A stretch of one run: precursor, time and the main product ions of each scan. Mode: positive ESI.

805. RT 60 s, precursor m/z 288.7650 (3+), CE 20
40.9603 37 / 51.6281 12 / 71.1907 12 / 73.6005 12 / 79.7343 12 / 80.6097 12 / 88.0703 12 / 99.3986 13 / 103.3835 12 / 112.8929 88 / 112.9116 43 / 117.7442 12 / 120.5060 12 / 130.1071 12 / 162.9361 50 / 164.9162 71 / 170.9678 12 / 204.9196 30 / 214.0523 34 / 228.9763 45 / 229.9766 59 / 230.0282 100

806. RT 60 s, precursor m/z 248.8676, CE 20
43.0537 72 / 46.0652 59 / 60.4234 13 / 71.0264 13 / 74.5528 13 / 80.8469 13 / 85.9912 13 / 103.9564 13 / 117.1854 13 / 118.0444 34 / 127.0134 66 / 129.0117 100 / 132.9728 60 / 141.0376 13 / 143.0378 41 / 147.0222 82 / 148.0206 75 / 154.9652 13 / 166.8985 13 / 189.0444 43 / 191.0417 54 / 199.1180 13

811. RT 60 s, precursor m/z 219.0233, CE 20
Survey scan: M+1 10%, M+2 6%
40.9608 100 / 43.9910 12 / 59.0797 12 / 66.0310 12 / 116.8488 12 / 130.0853 67 / 138.9399 12 / 181.0803 12 / 209.0870 12

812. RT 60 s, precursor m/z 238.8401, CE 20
59.9537 44 / 60.9488 35 / 65.9827 45 / 76.9630 37 / 84.0349 8 / 101.0177 40 / 112.8920 35 / 117.9933 8 / 118.9819 36 / 118.9908 47 / 126.0160 43 / 143.0421 95 / 144.0404 35 / 152.0790 30 / 161.0496 40 / 179.9231 8 / 180.8961 100 / 194.9571 8 / 217.8680 8

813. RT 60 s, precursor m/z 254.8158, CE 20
43.9587 7 / 50.8462 8 / 80.4855 7 / 80.9446 100 / 82.9461 32 / 83.0205 36 / 94.6278 7 / 108.7310 7 / 116.9964 25 / 117.3522 7 / 129.2158 7 / 134.9616 35 / 138.9065 38 / 140.7391 7 / 152.9725 45 / 154.9395 35 / 154.9518 31 / 161.0140 15 / 186.1083 8 / 194.9962 31 / 196.8637 45 / 198.8636 31

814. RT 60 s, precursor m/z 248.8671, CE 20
40.0045 53 / 40.9606 37 / 41.9866 100 / 42.8590 13 / 61.1365 13 / 66.5300 13 / 68.9770 26 / 69.4968 13 / 71.9502 54 / 79.3055 13 / 96.9892 76 / 123.0123 60 / 129.0135 63 / 152.3041 13 / 207.0555 74 / 222.1154 13

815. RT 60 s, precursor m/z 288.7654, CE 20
40.9605 37 / 55.4759 8 / 79.1823 8 / 87.4957 33 / 89.0020 8 / 96.9209 46 / 108.0372 8 / 111.7509 8 / 112.8962 100 / 114.8927 26 / 118.9650 8 / 124.0850 28 / 153.0965 8 / 159.0934 41 / 164.9199 55 / 165.0961 33 / 170.9615 70 / 173.6084 8 / 182.9971 18 / 196.8755 23 / 228.9742 48 / 229.9750 33

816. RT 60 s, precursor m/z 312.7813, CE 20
40.9604 27 / 41.4852 5 / 46.1369 5 / 46.4866 5 / 49.7393 5 / 52.6175 5 / 61.0849 5 / 68.6699 5 / 80.9474 44 / 82.9448 27 / 100.9136 22 / 108.2955 5 / 112.8951 44 / 114.8898 23 / 178.9673 20 / 194.9881 27 / 196.8684 100 / 198.0551 22 / 198.8693 13 / 212.8654 21 / 218.8670 22 / 254.9213 17

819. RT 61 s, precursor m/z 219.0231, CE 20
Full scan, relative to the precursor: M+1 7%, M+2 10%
41.5581 21 / 42.2612 26 / 73.5385 21 / 82.9433 81 / 99.4456 21 / 130.6095 21 / 133.6010 21 / 155.5488 21 / 158.0286 100 / 158.9028 83 / 166.2697 21 / 171.5066 21

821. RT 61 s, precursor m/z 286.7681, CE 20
40.9606 27 / 46.4609 3 / 51.5558 3 / 59.3797 3 / 98.9195 9 / 100.9147 11 / 110.0728 22 / 112.8940 100 / 114.8921 25 / 130.9994 19 / 169.9839 38 / 172.7976 3 / 172.8484 14 / 185.7418 3 / 193.2229 3 / 219.0807 14 / 219.1042 12 / 232.6615 3 / 257.0215 13

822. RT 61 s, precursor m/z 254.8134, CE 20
52.8001 9 / 56.9632 44 / 76.9245 42 / 80.9469 81 / 80.9603 63 / 80.9956 30 / 83.0190 22 / 98.9854 41 / 112.8951 24 / 118.9188 51 / 152.9717 50 / 154.9395 34 / 194.9924 31 / 196.8657 100 / 196.9914 12 / 198.8675 35 / 212.0302 25

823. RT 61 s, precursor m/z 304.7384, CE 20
40.9600 64 / 58.5614 5 / 72.9869 5 / 92.9352 5 / 97.9888 34 / 105.9174 5 / 110.9585 60 / 112.8943 100 / 114.0252 25 / 114.8394 11 / 116.3959 15 / 124.0058 20 / 127.9702 38 / 143.0284 31 / 155.9802 22 / 180.8945 18 / 219.9837 18 / 230.0274 25 / 235.0028 41 / 243.9914 28 / 262.0044 22 / 263.0144 12

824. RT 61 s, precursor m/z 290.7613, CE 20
40.9608 100 / 40.9682 27 / 42.0338 42 / 80.9473 15 / 96.9226 52 / 112.8968 56 / 114.1011 11 / 114.8933 31 / 132.9206 7 / 163.9657 26 / 164.9193 64 / 172.8510 48 / 174.8929 37 / 180.9011 24 / 196.8688 34 / 204.9215 35 / 216.0115 48 / 230.0264 24 / 230.8626 21 / 244.8664 27

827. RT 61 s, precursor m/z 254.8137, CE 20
40.9605 46 / 55.9828 41 / 56.9636 100 / 68.9019 9 / 75.2929 9 / 80.9517 38 / 82.9423 42 / 83.0093 9 / 83.0196 39 / 98.9147 25 / 98.9868 36 / 100.1490 9 / 134.9598 28 / 135.0748 9 / 136.9573 44 / 147.7035 9 / 150.5827 9 / 163.2516 9 / 165.0498 10 / 176.9713 39 / 184.8729 17

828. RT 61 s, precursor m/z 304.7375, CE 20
40.9634 25 / 96.9210 18 / 98.9179 32 / 108.9601 14 / 109.9625 31 / 110.8965 29 / 110.9762 28 / 112.8938 100 / 114.8908 68 / 116.8893 12 / 124.0037 15 / 125.5280 9 / 140.0632 22 / 142.9487 8 / 163.0333 18 / 169.9848 17 / 170.8536 28 / 180.8933 31 / 184.9572 27 / 192.0014 22 / 197.9867 11 / 218.9787 8

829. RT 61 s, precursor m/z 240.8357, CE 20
40.2055 13 / 40.9606 70 / 49.8102 100 / 51.6371 13 / 52.8115 13 / 55.0693 13 / 55.4093 34 / 60.9523 13 / 62.9786 44 / 64.1719 13 / 64.3004 13 / 66.4480 13 / 67.3788 13 / 72.8822 13 / 114.8926 69 / 143.0397 40 / 144.0415 56 / 146.0350 53 / 157.0090 81 / 180.8942 49 / 181.0588 44 / 212.0699 59

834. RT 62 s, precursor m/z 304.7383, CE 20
40.9606 73 / 62.9801 18 / 80.9471 23 / 86.9073 14 / 96.9203 35 / 112.8936 100 / 114.8905 19 / 135.0231 19 / 162.0335 12 / 164.9162 13 / 166.8617 12 / 172.9899 11 / 180.8901 55 / 180.9027 14 / 184.8981 10 / 184.9569 14 / 191.0355 15 / 196.8759 16 / 207.9539 12 / 219.9818 15 / 235.0187 15 / 262.0032 11

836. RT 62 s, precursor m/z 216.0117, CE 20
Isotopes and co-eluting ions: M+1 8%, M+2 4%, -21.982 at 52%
40.1119 8 / 40.9617 100 / 51.0986 8 / 52.8149 8 / 53.1903 8 / 58.4267 8 / 65.1019 8 / 69.8740 8 / 74.6315 8 / 80.9463 27 / 84.8292 8 / 132.5494 8 / 143.7948 8 / 167.7646 8 / 168.5636 8 / 193.2010 8 / 200.4554 8 / 206.5448 8

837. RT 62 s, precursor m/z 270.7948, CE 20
40.3316 8 / 40.6772 8 / 40.9604 100 / 51.4859 7 / 51.8655 7 / 53.5980 7 / 61.3752 7 / 62.4548 7 / 62.9814 24 / 68.2563 7 / 75.4566 7 / 82.9450 20 / 96.9198 97 / 114.4251 7 / 133.6119 7 / 134.2522 7 / 150.9316 25 / 157.8587 7 / 164.9269 61 / 196.8754 27 / 202.8812 37 / 214.0513 10

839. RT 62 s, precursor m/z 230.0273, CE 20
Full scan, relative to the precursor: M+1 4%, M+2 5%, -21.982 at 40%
40.9605 72 / 62.9800 75 / 68.0488 100 / 105.0296 17 / 150.0778 17 / 152.1878 45 / 218.0908 17 / 222.2372 17

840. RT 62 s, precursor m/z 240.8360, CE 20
40.9606 55 / 65.3761 11 / 74.4144 11 / 86.8679 12 / 100.4009 11 / 103.6009 11 / 109.5421 11 / 110.0692 44 / 113.2900 68 / 120.2301 11 / 121.0055 54 / 125.5404 11 / 126.0144 49 / 130.9368 55 / 143.0381 100 / 156.0078 46 / 163.0484 50 / 179.0598 74 / 180.9016 20 / 180.9833 40 / 192.0273 29 / 200.3308 11

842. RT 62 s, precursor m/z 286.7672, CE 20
40.9610 34 / 41.9399 3 / 56.9682 21 / 56.9718 20 / 68.9649 14 / 80.9542 20 / 85.0957 3 / 100.9055 3 / 112.8938 100 / 114.8927 8 / 129.5769 3 / 130.9982 14 / 146.0312 16 / 156.0750 13 / 158.9978 14 / 166.9756 20 / 167.0770 9 / 180.9065 12 / 211.1077 9 / 228.0379 9 / 228.9717 18 / 268.9520 15

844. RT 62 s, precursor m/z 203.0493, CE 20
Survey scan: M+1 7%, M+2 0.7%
43.0174 100 / 53.9333 21 / 84.0784 81 / 85.1160 21 / 97.9995 21 / 98.9841 84 / 163.0006 98 / 163.9874 21 / 187.9935 21

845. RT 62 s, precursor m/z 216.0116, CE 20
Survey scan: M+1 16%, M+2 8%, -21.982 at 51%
65.0512 90 / 67.3491 100 / 133.1890 90 / 159.3829 90 / 212.3610 100

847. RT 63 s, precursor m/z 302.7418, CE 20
40.9613 31 / 46.0645 27 / 62.9764 7 / 70.9496 7 / 82.2093 7 / 105.9045 7 / 112.8938 100 / 114.8903 66 / 183.9618 33 / 184.4759 27 / 190.0396 36 / 193.2579 18 / 196.9859 31 / 208.0381 23 / 218.9787 37 / 218.9922 28 / 226.0463 34 / 230.0271 34 / 233.0188 31 / 242.2593 7 / 261.0068 19 / 277.0688 28

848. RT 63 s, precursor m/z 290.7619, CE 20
40.9612 94 / 82.9464 49 / 98.9182 37 / 112.8937 52 / 114.5285 18 / 114.8963 100 / 148.0175 55 / 164.0281 65 / 169.9831 51 / 174.8494 49 / 179.0553 62 / 183.6564 37 / 186.9113 65 / 192.0692 54 / 195.0489 69 / 196.8786 92 / 214.0521 46 / 215.0743 51 / 216.8692 34 / 232.8233 15 / 233.0313 34 / 237.1220 49

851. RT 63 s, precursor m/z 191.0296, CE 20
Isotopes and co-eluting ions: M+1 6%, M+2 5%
41.9875 48 / 41.9992 35 / 43.0369 74 / 43.9524 14 / 65.9809 57 / 80.8752 14 / 88.0910 14 / 109.0853 14 / 130.0423 60 / 144.0248 14 / 149.0190 31 / 167.0288 100

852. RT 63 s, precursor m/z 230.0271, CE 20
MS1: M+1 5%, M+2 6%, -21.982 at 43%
40.9613 100 / 61.9330 18 / 89.9504 18 / 132.0324 18 / 151.0691 18 / 168.9724 82 / 178.0458 39 / 189.0941 18 / 202.0183 18 / 230.0296 84

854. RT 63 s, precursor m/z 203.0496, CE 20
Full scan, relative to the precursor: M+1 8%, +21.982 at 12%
71.9498 43 / 84.0797 50 / 84.9568 100 / 118.0447 38 / 130.8954 83 / 181.0123 47

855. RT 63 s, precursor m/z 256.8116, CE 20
40.9607 72 / 45.0335 100 / 56.9652 44 / 61.1070 9 / 67.6422 9 / 80.9470 32 / 82.9463 40 / 83.0206 21 / 91.7135 9 / 98.9839 82 / 136.3620 9 / 136.9328 66 / 136.9595 39 / 152.0559 9 / 154.9689 27 / 171.2309 9 / 174.9511 29 / 177.5194 9 / 189.0727 30 / 196.8701 70 / 198.9854 44 / 200.0326 33

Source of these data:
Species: Homo sapiens
Acquired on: Bruker TIMS tof MS
Material: urine
Extract: FASP filtrate
This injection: chromatography: Reversed phase; Bruker Intensity Solo 1.8 C18-2 (2.1 × 100 mm 1.8 μm 90 Å); factor: Metabolite peak Area; sample source: Urine
Data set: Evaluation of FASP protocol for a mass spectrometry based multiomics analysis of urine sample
